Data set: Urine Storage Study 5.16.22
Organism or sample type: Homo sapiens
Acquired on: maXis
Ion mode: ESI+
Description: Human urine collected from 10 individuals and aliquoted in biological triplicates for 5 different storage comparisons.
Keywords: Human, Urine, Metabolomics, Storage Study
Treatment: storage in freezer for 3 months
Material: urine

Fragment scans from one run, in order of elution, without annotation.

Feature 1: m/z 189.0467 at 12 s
101.0187	1000
119.0293	940
137.0395	662
129.0135	335
147.0234	280
83.0085	228
102.0194	172
120.0303	172
138.0392	171
85.0249	156
103.0150	141
139.0353	102
100.0365	100
121.0260	91
149.0234	76
105.0042	68
111.0141	64
165.0338	57
112.0157	53

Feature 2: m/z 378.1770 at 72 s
114.0655	1000
202.0469	453
130.0480	101
200.0682	55
115.0661	53
121.0271	49
137.0571	41
268.1535	35

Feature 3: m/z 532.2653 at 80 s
268.1541	1000
130.0491	413
265.1174	191
269.1571	167
147.0769	79
287.0994	58
191.0692	51
248.0912	46
226.1077	45
266.1200	35
129.0636	34
136.0748	33

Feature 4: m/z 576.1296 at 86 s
254.0327	1000
415.0809	746
236.0233	489
210.0436	427
397.0700	396
327.1008	315
272.0419	294
218.0131	260
192.0323	243
228.0534	182
174.0216	181
287.0994	171
309.0842	168
345.1114	147
416.0815	129
398.0717	106
237.0216	105
383.0810	94
371.0881	86
311.1184	79
353.0760	77
309.1352	68
255.0386	64
265.1122	61
313.1317	61
229.0545	59
329.0979	57
130.0498	56

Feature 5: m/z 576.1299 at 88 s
254.0330	1000
415.0825	630
236.0223	605
210.0437	444
397.0694	355
218.0109	343
327.1037	287
228.0541	226
272.0444	216
192.0327	191
416.0855	183
345.1127	165
309.0858	143
398.0774	119
287.1013	113
371.0894	107
383.0840	104
174.0238	96
309.1353	76
265.1153	65
328.1055	63
265.0966	62
372.0947	60
255.0343	55
339.0880	47
273.0471	44
211.0491	44
219.9978	44

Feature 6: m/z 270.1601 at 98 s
145.0646	1000
191.0706	367
268.1548	352
165.0544	309
146.0672	134
163.0497	131
226.1062	125
137.0593	63
192.0741	63
119.0486	52
91.0541	49
98.0962	48
117.0685	41
116.1070	38
163.0746	34

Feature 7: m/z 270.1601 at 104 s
145.0644	1000
191.0697	420
268.1544	321
165.0545	267
163.0503	135
226.1072	130
146.0681	123
116.1061	72
137.0591	70
98.0962	56
107.0485	53
91.0529	52
192.0735	52
109.0635	46
119.0488	43
166.0588	39
163.0750	35
79.0538	34
135.0437	33

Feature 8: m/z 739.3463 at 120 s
284.1858	1000
268.1549	802
285.1891	215
269.1534	99

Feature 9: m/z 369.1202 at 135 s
177.0546	1000
145.0284	616
130.0642	158
117.0329	157
195.1094	101
178.0571	82
193.0565	79
149.0589	76
176.0729	65
177.1028	49

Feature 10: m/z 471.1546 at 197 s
223.0864	1000
224.0903	170
251.0930	154
196.0750	97
208.0748	87
363.1023	71
327.1239	65
222.0781	49
310.0963	46
274.0984	40
348.0899	32

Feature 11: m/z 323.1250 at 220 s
207.0919	1000
180.0796	625
190.0658	456
206.0837	317
192.0746	242
153.0686	211
208.0929	187
181.0827	180
165.0884	177
205.0739	141
178.0780	138
179.0791	79
235.0963	65
108.0807	64
191.0688	45
163.0528	43
140.0490	42
141.0169	39
115.0538	37
152.0680	37
193.0806	36
141.0691	35
157.0476	32
164.0601	31

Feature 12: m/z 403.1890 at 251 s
286.0264	1000
258.0311	199
318.0530	190
331.2090	42

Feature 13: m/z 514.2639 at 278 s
165.0906	1000
207.0925	147
167.0690	136
166.0927	122
339.1952	85
357.2062	75
300.2033	73
141.0174	66
190.1324	61
321.2100	52
147.1194	47
121.0966	41
123.1157	40
133.1001	40
153.0894	38
119.0866	37
161.1326	36
107.0847	34
223.1398	34
95.0851	34
145.0978	34
337.2347	32
189.1088	31
159.1157	30

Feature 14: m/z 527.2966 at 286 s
255.2110	1000
273.2207	489
256.2143	207
141.0170	168
215.1802	147
207.0932	128
274.2242	109
233.1084	93
249.1374	85
147.1151	81
161.1321	67
290.2108	65
377.1397	56
431.2412	55
319.1576	52
199.1514	51
145.0991	49
227.1840	48
257.2268	48
320.1581	44
490.1994	44
378.1423	43
210.0902	42
173.1311	41
192.0819	39
133.1051	37
335.1584	36
159.1157	36

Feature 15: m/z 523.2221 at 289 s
207.0918	1000
319.1552	690
249.1378	687
233.1067	672
375.1389	639
487.1991	347
192.0804	338
339.1619	336
360.1247	305
208.1095	293
210.0909	274
247.1208	270
291.1483	253
248.1302	237
320.1577	225
255.2115	214
401.1534	196
377.1299	195
234.1102	192
258.1025	159
489.2003	156
488.2025	155
250.1438	147
372.1154	143
340.1712	140
346.0959	129
273.2213	126
376.1412	124

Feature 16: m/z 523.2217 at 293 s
233.1073	1000
235.0975	833
291.1494	691
207.0920	647
319.1552	646
192.0804	367
234.1105	198
247.1222	195
191.0738	183
249.1387	129
320.1583	127
236.0998	122
178.0779	119
364.1332	116
419.1628	107
292.1534	105
461.1880	99
477.2057	92
208.0982	88
193.0842	77
378.1337	71
206.0945	67
346.1211	65
359.1166	61
180.0823	61
195.0802	59
360.1252	56
377.1320	54

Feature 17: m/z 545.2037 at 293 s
404.1268	1000
406.1271	296
405.1325	262
545.2067	129
489.1921	95
517.2010	94
418.1248	76
207.0888	53
179.1079	43

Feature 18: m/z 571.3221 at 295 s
299.2375	1000
300.2390	231
281.2249	179
271.2418	118
317.2445	96
161.1359	92
398.3401	64
163.1132	51
282.2295	49
335.2491	48
257.2270	46
171.1199	45
357.2723	45
201.1592	41
189.1259	40
181.0840	36
208.0929	36
169.0852	35
318.2515	35
197.0802	33
255.2096	33
149.1284	31
207.0895	31

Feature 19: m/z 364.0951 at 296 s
260.0478	1000
262.0457	322
261.0501	158
196.0757	122
232.0538	114
214.0413	54
234.0658	50
224.0690	42
197.0786	41

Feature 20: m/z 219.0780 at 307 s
192.0808	1000
203.0574	559
165.0702	491
185.0450	246
190.0639	166
193.0843	150
205.0516	112
191.0726	103
157.0527	91
205.0759	76
177.0553	71
166.0687	68
142.0265	60
140.0481	53

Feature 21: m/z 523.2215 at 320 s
233.1070	1000
207.0914	726
235.0977	678
291.1487	406
319.1549	402
192.0797	261
178.0778	227
234.1108	223
401.1534	216
191.0730	147
236.0996	146
208.0947	122
360.1237	106
375.1377	106
403.1496	106
346.1195	99
249.1376	97
359.1155	95
292.1493	75
330.0793	74
358.1106	71
419.1649	69
320.1591	67
339.1576	66
329.0725	66
179.0816	62
376.1384	61
247.1221	61

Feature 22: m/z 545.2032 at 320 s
332.0690	1000
404.1255	949
445.1401	502
346.0719	448
334.0679	346
406.1220	311
473.1508	275
333.0740	214
417.1318	188
447.1375	150
348.0664	146
446.1466	141
405.1244	137
517.1990	132
545.2061	113
347.0718	84
475.1425	76
474.1510	75
419.1327	60
335.0735	55
418.1404	50
511.2851	43
448.1467	42
403.0900	41

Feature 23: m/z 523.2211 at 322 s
287.2021	1000
233.1066	471
191.1065	293
245.1558	259
205.1231	227
463.2310	194
235.0993	184
288.2042	149
141.0196	122
217.1224	115
319.1580	108
234.1135	99
207.0951	97
163.0764	92
192.1101	84
178.0795	76
285.1880	71
179.0827	69
339.1570	69
291.1448	68
165.0917	66
149.0582	65
236.1043	65
281.1000	58
401.1488	58
192.0872	57
360.1252	53

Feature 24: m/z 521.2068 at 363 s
233.1076	1000
235.0977	729
207.0915	687
319.1557	376
192.0794	222
234.1101	191
191.0733	132
208.0966	105
236.0997	100
249.1377	81
210.0911	74
320.1576	70
193.0861	64
178.0763	57
180.0793	47
190.0668	45
194.0951	43

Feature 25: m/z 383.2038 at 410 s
383.2052	1000
327.1426	110
267.1163	79
207.0624	45

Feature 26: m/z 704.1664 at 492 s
184.0733	1000
339.2867	123
133.0839	107
185.0771	96
117.0898	82
89.0604	77
177.1129	67
175.1291	65
87.0439	55
233.1747	52
186.0762	39
340.2927	36
181.0831	35
337.2742	34

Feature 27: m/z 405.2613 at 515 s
405.2607	1000
121.1008	54

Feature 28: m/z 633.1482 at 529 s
633.1484	1000
357.0650	69
164.9198	61
195.0966	51
123.0413	40
355.0725	31
356.0650	29

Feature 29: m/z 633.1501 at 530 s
633.1501	1000
357.0684	86
356.0699	44
223.0630	39
355.0704	39
299.0620	33
287.0064	30
301.0600	28
225.0574	26
285.0079	24
358.0664	23
361.0258	20
224.0640	20
373.0999	16
300.0621	16
226.0430	16
227.0392	15
286.0108	13
73.0470	10
302.0591	10
268.9940	10
359.0271	9
283.0494	9
374.0910	8
343.0160	8
266.9980	8
288.0078	8
282.0528	8

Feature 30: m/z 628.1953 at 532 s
355.0698	1000
223.0629	651
285.0090	513
299.0603	470
225.0428	307
359.0302	286
356.0708	261
281.0518	245
371.1021	181
300.0635	161
357.0675	135
164.9203	129
301.0529	113
73.0480	109
123.0435	109
286.0102	106
267.0024	104
429.0871	99
224.0657	99
209.0818	97
222.8775	95
361.0316	92
287.0081	91
149.0444	86
167.0519	66
227.0404	63
137.0569	58
297.0876	57

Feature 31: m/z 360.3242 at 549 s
360.3250	1000
249.1093	425

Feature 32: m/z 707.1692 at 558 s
707.1695	1000
184.0734	53
357.0681	42
355.0751	34
356.0702	31
361.0279	24
223.0645	24
300.0634	20
373.0992	20
299.0624	20
359.0285	19
301.0603	18
371.1031	18
360.0300	17
285.0069	17
431.0847	16
224.0629	13
286.0074	13
358.0695	13
225.0463	12
283.0446	11
73.0485	11
287.0076	11
362.0284	11
281.0498	10
343.0108	10
372.1048	9
432.0876	9

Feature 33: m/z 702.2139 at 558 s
355.0701	1000
223.0635	475
299.0617	432
356.0699	360
359.0289	358
285.0109	288
371.1006	239
429.0891	230
357.0704	186
225.0434	149
281.0506	148
341.0179	127
300.0614	117
430.0864	104
360.0277	102
297.0820	98
149.0453	92
266.9990	89
372.1023	85
167.0547	84
224.0644	80
445.1202	70
301.0621	62
286.0115	61
184.0722	59
73.0467	58
373.0902	57
361.0263	57

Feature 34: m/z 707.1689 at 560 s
707.1686	1000
184.0726	63
357.0688	50
356.0700	34
355.0711	34
223.0634	32
301.0589	28
285.0100	24
300.0612	23
225.0619	20
299.0617	17
359.0267	17
360.0264	16
287.0065	16
224.0635	15
361.0255	14
149.0438	13
431.0868	13
359.0614	12
358.0659	12
227.0423	12
281.0516	11
283.0459	11
302.0566	11
362.0337	10
341.0136	9
374.1009	9
169.0551	9

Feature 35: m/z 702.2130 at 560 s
355.0707	1000
299.0612	579
285.0103	375
359.0296	362
356.0699	351
223.0637	342
371.1016	291
357.0708	264
429.0877	261
225.0420	249
184.0742	208
297.0816	170
281.0498	158
360.0310	146
341.0209	135
224.0640	125
167.0569	120
301.0583	119
300.0579	110
430.0928	107
283.0475	100
361.0237	91
266.9991	90
149.0442	89
372.0993	78
339.2907	77
445.1148	77
431.0885	65

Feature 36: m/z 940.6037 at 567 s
940.6005	1000
937.5879	130
528.3019	73
938.5777	59
417.1782	51
416.1821	45
415.1763	40
472.2341	39
527.2977	37
473.2499	32
530.3209	32
582.2354	28
677.3607	28
471.2349	26
639.3066	25
583.2413	24
733.4224	24
621.3020	23
553.2625	22
255.1167	21
661.3991	21
938.4570	20
219.1742	19
397.2011	19
529.3055	19
565.2261	17
735.4303	17

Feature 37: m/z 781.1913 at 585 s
781.1871	1000
355.0699	104
357.0678	87
356.0708	64
301.0595	52
299.0618	47
300.0641	44
285.0095	42
371.1008	35
361.0274	34
373.1003	33
372.1024	33
225.0609	32
223.0642	30
149.0445	26
281.0490	25
167.0545	24
431.0836	23
358.0673	23
359.0254	22
184.0724	21
430.0917	19
341.0199	18
286.0115	18
255.1215	16
224.0657	15
362.0204	14
123.0418	14

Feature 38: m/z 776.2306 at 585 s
355.0703	1000
299.0620	480
371.1014	338
359.0282	305
223.0630	283
356.0715	276
429.0902	240
285.0095	208
357.0699	178
300.0624	133
281.0511	119
430.0894	110
297.0826	102
360.0276	95
149.0464	95
225.0419	93
341.0183	91
372.1038	88
301.0583	81
361.0249	80
373.0894	77
431.0897	68
415.0328	68
445.1218	61
167.0536	56
266.9988	51
286.0079	48
224.0638	43

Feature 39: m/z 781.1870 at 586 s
781.1859	1000
355.0689	131
357.0648	127
373.0968	63
356.0714	57
223.0656	55
300.0583	50
285.0066	38
299.0645	38
184.0734	37
361.0259	33
301.0604	33
224.0614	31
360.0278	27
207.9988	26
225.0448	25
447.1176	25
429.0850	24
341.0183	24
343.0074	23
286.0079	22
298.0828	22
358.0659	22
73.0460	20
281.0492	20
193.0846	20
123.0411	19
431.0846	19

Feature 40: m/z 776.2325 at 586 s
355.0688	1000
299.0605	408
356.0713	325
359.0290	319
223.0625	297
371.1009	291
225.0436	277
285.0070	196
281.0479	141
429.0880	130
360.0288	124
357.0658	123
286.0121	98
341.0163	96
361.0269	88
167.0555	87
430.0820	85
300.0612	83
372.0984	83
373.0951	82
503.1049	70
358.0663	67
149.0424	63
325.1642	57
445.1221	54
197.0782	52
342.0164	51
357.1517	50

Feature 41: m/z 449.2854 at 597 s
449.2881	1000
447.3510	138
447.3093	99
209.0804	82
447.2691	81
133.0840	62
114.0673	59
89.0621	55

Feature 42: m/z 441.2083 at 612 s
181.0860	1000
197.0757	929
183.0631	783
121.0614	717
237.1091	664
223.0933	611
295.1562	575
209.1190	544
89.0595	522
123.0425	504
177.1133	487
267.1230	434
221.1119	420
209.0806	394
439.2585	372
193.0860	341

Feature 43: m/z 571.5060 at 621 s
571.5045	1000
133.0862	184
123.0425	149
371.2269	118
237.1110	107
197.0757	98
181.0840	85
137.0562	83
177.1119	79
569.5007	63
223.0933	58
89.0603	57
267.1209	54
313.1617	54
183.0620	53
569.5731	53
139.0731	51
309.1328	50
179.1033	49
265.1050	47
309.1610	47

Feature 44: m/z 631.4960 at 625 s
474.3142	1000
530.3763	694
586.4382	644
475.3173	323
587.4394	294
531.3763	212
418.2506	187
629.5491	88
123.0416	70
419.2571	65
476.3149	65
133.0851	55
532.3826	51
181.0817	50
362.1851	50
267.1204	48
588.4399	46
207.0984	40
265.0998	34
251.1273	34
329.1540	34
211.0918	32
151.1119	31
629.4490	30

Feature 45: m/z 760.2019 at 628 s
355.0684	1000
223.0625	610
299.0621	520
285.0105	345
356.0692	343
371.1030	328
359.0294	324
281.0496	277
225.0441	238
297.0836	190
357.0682	177
429.0871	168
372.0996	167
266.9977	150
224.0638	141
300.0620	136
373.0986	101
301.0587	99
361.0254	98
184.0736	94
223.0920	84
282.0500	81
123.0415	75
341.0181	72
387.2021	66
430.0894	65
295.1188	63
431.0865	62

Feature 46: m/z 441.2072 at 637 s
123.0410	1000
89.0575	817
237.1082	690
137.0553	660
121.0641	634
295.1541	625
133.0844	604
439.2281	584
197.0790	579
177.0868	528
179.1043	518
207.0942	518
209.0788	502
251.0869	447
267.1221	447
235.1393	437
181.0817	421
138.0645	416
165.0578	391
209.1178	391

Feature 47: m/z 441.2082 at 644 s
209.0802	1000
179.0700	854
121.0642	731
137.0565	632
253.1034	618
123.0418	585
195.0972	566
267.1136	547
239.0900	505
295.1582	476
197.0780	453
439.2292	434
237.1084	425
239.1535	425
441.2125	396
235.1265	392
133.0858	377
315.1800	377
311.1437	358

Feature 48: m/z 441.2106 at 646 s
123.0416	1000
237.1082	802
121.0629	768
439.2364	599
255.1197	575
89.0618	556
133.0836	551
193.0825	536
179.1071	459
197.0758	449
221.1154	435
253.1077	416
177.1264	411
165.0557	401
277.2180	391
240.1539	372
253.1434	372
295.1541	372

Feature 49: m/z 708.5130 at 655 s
551.3289	1000
607.3922	977
495.2666	815
663.4538	763
664.4593	457
608.3948	401
552.3333	376
708.5130	249
496.2705	241
439.2043	150
665.4629	90
553.3385	81
609.3962	68
497.2747	41
440.2075	30

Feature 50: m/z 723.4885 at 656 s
685.4368	1000
551.3289	325
686.4402	322
607.3912	272
495.2656	249
663.4550	204
552.3325	112
608.3957	102
664.4588	100
496.2702	87
439.2033	52
687.4418	37

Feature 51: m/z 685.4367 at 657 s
685.4367	1000
609.4020	6
